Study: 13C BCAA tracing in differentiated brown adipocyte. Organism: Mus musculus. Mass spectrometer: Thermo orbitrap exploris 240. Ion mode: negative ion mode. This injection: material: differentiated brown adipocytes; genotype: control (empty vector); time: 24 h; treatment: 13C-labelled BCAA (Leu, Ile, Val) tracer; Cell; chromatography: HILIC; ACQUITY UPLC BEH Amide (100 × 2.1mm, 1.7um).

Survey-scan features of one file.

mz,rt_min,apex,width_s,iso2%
202.074,5.39,1.2e5,3,-
227.067,5.39,1.0e5,7,-
396.087,5.41,4.8e5,4,-
146.046,5.41,2.7e5,4,-
139.026,5.41,1.3e5,6,-
369.068,5.41,9.1e4,4,-
487.214,5.41,7.7e4,3,-
92.034,5.42,9.6e5,4,-
355.073,5.42,5.4e5,4,4
272.063,5.42,2.4e5,14,-
431.059,5.42,2.1e5,4,-
91.031,5.42,1.5e5,13,-
116.035,5.42,1.3e5,7,-
418.069,5.42,1.2e5,4,-
667.191,5.42,1.2e5,4,-
437.076,5.42,1.1e5,5,-
415.082,5.42,1.0e5,5,-
371.047,5.42,9.4e4,5,-
434.124,5.42,8.2e4,5,-
247.014,5.42,7.8e4,4,-
201.026,5.45,1.2e6,38,-
174.992,5.45,1.9e5,19,-
155.002,5.46,6.2e5,15,-
102.020,5.46,2.8e5,6,-
283.029,5.46,1.6e5,18,17
143.991,5.46,1.1e5,17,-
235.974,5.46,1.0e5,40,-
359.014,5.46,9.6e4,17,-
299.006,5.47,2.7e5,17,-
88.004,5.47,1.4e5,14,-
137.036,5.47,8.8e4,5,-
381.009,5.47,8.4e4,8,-
223.020,5.47,8.3e4,18,-
409.060,5.50,1.1e5,3,-
373.084,5.52,7.2e5,4,-
229.135,5.52,5.4e5,4,-
414.097,5.52,4.1e5,2,-
449.070,5.52,2.4e5,4,-
455.087,5.52,1.8e5,4,-
436.079,5.52,1.7e5,3,-
389.058,5.52,1.7e5,3,-
433.092,5.52,1.4e5,4,-
531.073,5.52,1.2e5,4,-
273.125,5.52,8.8e4,3,-
471.061,5.52,8.4e4,3,-
124.007,5.53,4.2e5,2,-
211.001,5.53,1.9e5,3,-
235.954,5.53,1.4e5,11,-
194.906,5.53,1.1e5,8,-
278.001,5.53,8.9e4,6,-
208.985,5.54,5.8e5,3,-
315.081,5.54,1.0e5,10,-
181.966,5.54,9.8e4,3,-
181.072,5.56,3.4e5,2,-
206.010,5.56,3.3e5,13,-
281.997,5.56,2.2e5,8,-
418.000,5.56,1.5e5,3,-
266.019,5.56,1.5e5,7,-
476.117,5.57,5.2e5,3,-
411.983,5.57,2.0e5,7,-
346.990,5.57,1.7e5,7,-
396.006,5.57,1.3e5,3,-
331.013,5.57,9.4e4,7,-
874.096,5.60,1.1e6,4,27
749.081,5.60,9.8e5,5,25
79.957,5.60,3.4e5,4,-
811.589,5.60,3.0e5,3,-
125.007,5.60,2.8e5,5,-
874.597,5.60,2.0e5,3,21
122.976,5.60,1.8e5,6,-
180.088,5.60,1.2e5,5,-
886.086,5.60,1.2e5,3,-
885.087,5.60,1.1e5,3,-
250.021,5.60,1.1e5,5,-
374.036,5.60,1.1e5,5,-
137.987,5.60,7.9e4,5,-
119.976,5.61,8.4e5,3,-
121.088,5.61,6.5e5,3,-
896.078,5.61,1.4e5,5,-
125.005,5.61,1.0e5,6,-
306.087,5.63,1.1e6,5,5
116.072,5.63,9.7e5,2,-
521.033,5.63,3.9e5,6,-
646.049,5.63,2.2e5,5,-
771.064,5.63,2.0e5,5,-
304.071,5.63,1.4e5,7,-
187.003,5.63,8.4e4,6,-
244.067,5.64,6.5e5,3,-
128.035,5.64,6.0e5,2,-
364.091,5.64,5.3e5,7,-
286.978,5.64,4.9e5,3,-
217.048,5.64,3.4e5,3,-
73.030,5.64,3.3e5,32,-
297.973,5.64,1.7e5,3,-
328.125,5.64,1.7e5,3,-
377.099,5.64,1.2e5,4,-
219.046,5.64,1.1e5,3,-
371.136,5.64,9.9e4,2,-
342.097,5.64,8.5e4,2,-
323.067,5.65,1.0e6,3,-
327.063,5.65,7.7e5,3,-
155.002,5.65,6.8e5,7,-
383.122,5.65,5.1e5,3,-
117.075,5.65,2.6e5,4,-
116.035,5.65,2.5e5,5,-
74.025,5.65,2.3e5,6,-
217.083,5.65,1.9e5,3,-
296.048,5.65,1.9e5,3,-
343.037,5.65,1.8e5,3,-
399.096,5.65,1.7e5,3,-
225.015,5.65,1.5e5,4,-
360.130,5.65,1.3e5,2,-
182.032,5.65,1.2e5,9,-
125.899,5.65,1.1e5,6,-
163.040,5.65,1.0e5,5,-
211.000,5.65,9.8e4,5,-
225.052,5.65,8.7e4,4,-
202.073,5.65,8.7e4,8,-
403.049,5.65,8.5e4,3,-
398.123,5.65,7.9e4,7,-
326.110,5.65,7.9e4,5,-
293.043,5.65,7.6e4,3,-
181.966,5.65,7.5e4,7,-
120.085,5.67,9.5e5,4,11
379.126,5.67,7.7e5,3,-
146.966,5.67,7.3e5,5,-
497.204,5.67,6.5e5,3,-
262.070,5.67,6.3e5,5,-
196.062,5.67,4.7e5,4,-
316.130,5.67,4.3e5,3,-
352.106,5.67,4.2e5,3,-
260.071,5.67,3.7e5,3,-
231.024,5.67,3.6e5,3,-
261.048,5.67,3.0e5,4,-
203.091,5.67,3.0e5,5,-
265.044,5.67,2.7e5,3,-
195.078,5.67,1.9e5,4,-
376.151,5.67,1.9e5,2,-
338.056,5.67,1.8e5,5,-
279.078,5.67,1.6e5,4,-
278.044,5.67,1.4e5,4,-
263.100,5.67,1.2e5,6,-
245.078,5.67,1.2e5,6,-
437.123,5.67,1.1e5,4,-
386.130,5.67,1.0e5,4,-
147.947,5.67,7.5e4,7,-
119.026,5.68,7.9e5,3,-
201.026,5.68,6.7e5,6,-
193.072,5.68,2.4e5,6,-
149.046,5.68,1.4e5,7,-
153.067,5.68,1.2e5,5,-
344.072,5.68,1.2e5,5,-
213.013,5.68,1.1e5,3,-
308.099,5.68,8.9e4,4,-
368.120,5.68,7.9e4,3,-
155.002,5.69,6.8e5,4,-
303.110,5.69,9.7e4,5,-
302.073,5.71,7.4e5,17,-
289.061,5.71,6.9e5,5,10
259.120,5.71,3.4e5,5,-
352.056,5.71,3.1e5,4,11
414.076,5.71,1.5e5,5,-
190.037,5.71,1.1e5,16,-
325.038,5.71,8.9e4,5,-
119.026,5.72,9.4e5,7,-
224.068,5.72,7.4e5,5,9
73.030,5.72,6.5e5,12,-
295.057,5.72,1.6e5,2,-
215.033,5.73,3.7e5,6,30
118.023,5.73,2.0e5,10,-
102.020,5.73,1.7e5,7,-
371.064,5.73,1.0e5,6,-
242.052,5.75,4.2e5,9,-
288.062,5.75,1.4e5,16,-
301.057,5.76,6.2e5,5,-
181.029,5.76,4.8e5,3,-
235.954,5.76,2.1e5,12,-
299.006,5.76,2.0e5,13,-
283.029,5.76,1.2e5,12,-
303.076,5.76,7.6e4,17,-
174.992,5.78,1.5e5,14,-
278.001,5.78,9.0e4,12,-
171.066,5.79,3.7e5,6,-
282.094,5.79,1.0e5,3,-
111.020,5.80,3.3e5,6,-
112.015,5.80,8.2e4,18,-
146.966,5.82,1.1e6,11,-
342.083,5.82,6.8e5,5,-
72.993,5.82,3.8e5,15,-
116.063,5.82,2.8e5,3,-
196.059,5.82,1.6e5,5,-
256.068,5.82,1.6e5,5,-
196.062,5.82,1.5e5,5,-
272.045,5.82,1.2e5,4,-
354.048,5.82,1.0e5,4,-
333.092,5.83,3.8e5,4,-
220.007,5.83,2.6e5,6,-
375.114,5.83,8.3e4,7,-
155.002,5.85,7.0e5,13,-
315.081,5.85,3.5e5,14,-
240.036,5.85,1.6e5,6,-
203.067,5.85,8.9e4,5,-
133.014,5.85,7.4e4,22,-
116.035,5.86,7.0e5,4,6
223.020,5.86,1.6e5,12,-
213.017,5.86,1.5e5,6,-
99.006,5.86,1.3e5,13,-
159.030,5.86,1.1e5,8,-
187.072,5.86,8.0e4,4,-
275.054,5.87,1.9e5,17,-
194.906,5.87,1.5e5,12,-
116.929,5.87,1.3e5,13,-
143.991,5.87,1.1e5,12,-
157.971,5.87,7.4e4,10,-
262.955,5.89,8.7e4,3,-
172.958,5.90,1.8e5,16,-
162.940,5.90,1.6e5,2,-
376.906,5.90,9.2e4,2,-
252.893,5.91,2.4e5,3,-
158.994,5.91,2.1e5,3,-
155.046,5.91,1.4e5,4,-
94.981,5.91,9.7e4,8,-
235.182,5.93,5.0e5,3,-
207.064,5.93,4.5e5,3,-
150.042,5.93,4.3e5,5,-
239.077,5.93,3.0e5,21,-
219.066,5.94,6.2e5,5,-
381.188,5.94,1.8e5,4,-
212.033,5.94,1.8e5,3,-
137.996,5.94,1.5e5,9,-
314.980,5.94,1.2e5,10,-
132.946,5.94,1.1e5,3,-
214.049,5.94,9.3e4,5,-
187.001,5.96,5.4e5,6,-
336.971,5.96,5.1e5,5,16
240.952,5.96,2.4e5,4,-
210.963,5.96,2.3e5,5,-
394.878,5.96,1.7e5,9,-
159.965,5.96,1.6e5,14,-
416.022,5.96,1.3e5,94,-
171.007,5.96,1.1e5,4,-
233.078,5.96,9.9e4,7,-
265.075,5.96,9.9e4,6,-
689.794,5.96,9.2e4,4,-
382.955,5.96,8.1e4,3,-
216.028,5.96,7.4e4,7,-
686.811,5.97,1.2e6,5,46
550.878,5.97,1.1e6,4,31
648.855,5.97,9.7e5,4,40
452.902,5.97,9.2e5,5,30
338.929,5.97,8.7e5,4,-
784.788,5.97,7.9e5,3,45
588.834,5.97,7.1e5,5,44
454.917,5.97,6.7e5,3,-
746.851,5.97,5.9e5,3,-
356.941,5.97,5.9e5,3,-
436.906,5.97,5.2e5,4,-
882.765,5.97,4.2e5,3,52
604.866,5.97,4.0e5,4,-
552.895,5.97,3.8e5,3,-
842.830,5.97,3.5e5,3,-
434.948,5.97,3.4e5,5,-
354.924,5.97,2.6e5,4,-
534.883,5.97,2.5e5,3,-
230.044,5.97,2.5e5,3,-
203.074,5.97,2.1e5,5,-
532.925,5.97,2.1e5,5,-
650.873,5.97,2.0e5,3,-
492.855,5.97,2.0e5,7,-
114.980,5.97,2.0e5,10,-
340.927,5.97,2.0e5,4,-
735.801,5.97,2.0e5,3,-
203.087,5.97,1.9e5,3,-
139.976,5.97,1.9e5,6,-
835.768,5.97,1.6e5,3,-
606.864,5.97,1.4e5,4,-
438.904,5.97,1.4e5,3,-
412.907,5.97,1.4e5,4,-
97.977,5.97,1.3e5,5,-
690.808,5.97,1.3e5,3,-
258.964,5.97,1.3e5,3,-
212.957,5.97,1.2e5,5,-
170.970,5.97,1.1e5,6,-
536.882,5.97,1.0e5,3,-
356.922,5.97,1.0e5,3,-
436.946,5.97,1.0e5,4,-
299.003,5.97,9.0e4,8,-
854.742,5.97,8.8e4,3,-
652.852,5.97,8.5e4,4,-
143.970,5.97,8.2e4,4,-
510.885,5.97,8.2e4,4,-
490.857,5.99,5.5e5,8,-
158.970,5.99,3.6e5,11,-
238.994,5.99,2.8e5,5,-
834.770,5.99,1.2e5,3,-
132.067,5.99,1.1e5,5,-
746.833,5.99,9.3e4,5,-
412.957,5.99,8.4e4,9,-
396.979,5.99,7.5e4,6,-
179.038,6.00,1.1e6,3,-
294.903,6.00,8.4e5,9,21
392.880,6.00,7.1e5,9,-
119.017,6.00,5.8e5,3,-
182.057,6.00,2.2e5,5,-
688.791,6.00,1.8e5,7,-
267.091,6.00,1.6e5,7,-
235.974,6.00,1.5e5,8,-
786.767,6.00,1.5e5,7,57
129.019,6.00,1.3e5,7,-
172.073,6.00,1.1e5,9,-
236.166,6.00,1.0e5,8,-
690.789,6.00,9.0e4,8,-
197.093,6.00,7.8e4,6,-
590.814,6.02,1.5e5,9,-
135.030,6.03,3.4e5,11,-
350.869,6.03,2.6e5,5,-
394.859,6.03,1.7e5,6,-
492.837,6.03,1.3e5,5,-
448.846,6.03,1.3e5,4,-
160.949,6.03,1.1e5,5,-
530.792,6.03,9.3e4,4,-
112.986,6.04,1.1e6,6,-
252.893,6.04,3.4e5,7,-
236.861,6.04,2.5e5,6,-
334.838,6.04,2.3e5,5,-
432.815,6.04,1.5e5,5,-
296.882,6.04,8.9e4,6,-
336.837,6.04,7.4e4,5,-
292.061,6.06,3.4e5,7,10
171.066,6.06,1.3e5,6,-
254.891,6.06,8.3e4,6,-
227.067,6.07,3.8e5,6,9
474.883,6.07,7.9e4,9,-
162.940,6.08,1.6e5,11,-
193.072,6.08,1.4e5,4,-
376.906,6.08,1.3e5,8,-
318.864,6.08,1.1e5,8,-
334.896,6.10,1.5e5,8,-
278.929,6.11,2.5e5,9,14
236.919,6.11,2.4e5,8,-
182.032,6.11,2.2e5,4,-
220.887,6.11,1.1e5,8,-
416.898,6.13,7.4e4,8,-
515.103,6.14,2.0e5,4,24
165.040,6.15,7.4e5,3,-
360.932,6.15,1.3e5,10,-
318.922,6.15,1.3e5,12,-
302.890,6.15,8.5e4,10,-
400.924,6.18,8.4e4,11,-
262.955,6.20,2.8e5,11,10
278.987,6.20,9.4e4,11,-
442.935,6.20,9.3e4,9,-
155.002,6.21,5.8e5,8,-
103.004,6.21,3.5e5,6,6
149.046,6.21,1.2e5,4,-
76.040,6.21,9.2e4,22,-
500.657,6.21,8.6e4,4,-
75.036,6.21,8.6e4,22,-
172.025,6.22,2.1e5,3,-
344.958,6.22,2.0e5,9,9
220.945,6.22,1.8e5,12,-
426.961,6.22,1.3e5,8,-
360.989,6.22,1.1e5,9,-
251.077,6.22,1.0e5,6,-
166.062,6.22,9.0e4,12,-
286.916,6.22,7.5e4,8,-
302.948,6.24,1.6e5,8,-
466.954,6.24,9.0e4,7,-
403.000,6.24,7.5e4,9,-
223.020,6.25,3.8e5,8,-
143.991,6.25,2.1e5,10,-
384.950,6.25,1.2e5,8,-
442.992,6.25,7.8e4,8,-
246.981,6.27,3.1e5,7,-
305.023,6.27,2.3e5,7,-
263.013,6.27,2.1e5,7,-
194.906,6.27,2.0e5,12,-
328.984,6.27,1.9e5,7,-
345.015,6.27,1.8e5,6,-
181.009,6.27,1.6e5,8,-
204.971,6.27,1.3e5,7,-
387.026,6.27,1.3e5,7,-
286.974,6.27,1.2e5,6,-
410.987,6.27,1.2e5,6,-
368.976,6.27,1.1e5,6,-
508.964,6.27,8.4e4,7,-
101.981,6.27,8.0e4,11,-
492.990,6.27,7.6e4,5,-
172.958,6.28,2.6e5,18,-
108.012,6.28,2.3e5,3,-
223.028,6.29,3.3e5,5,-
354.021,6.29,1.3e5,3,-
163.025,6.29,1.2e5,9,-
295.980,6.29,1.0e5,3,-
394.014,6.29,8.4e4,6,-
328.022,6.29,8.2e4,3,-
311.954,6.29,7.9e4,6,-
112.986,6.31,1.1e6,8,-
306.040,6.31,4.7e5,3,-
403.020,6.31,1.3e5,4,-
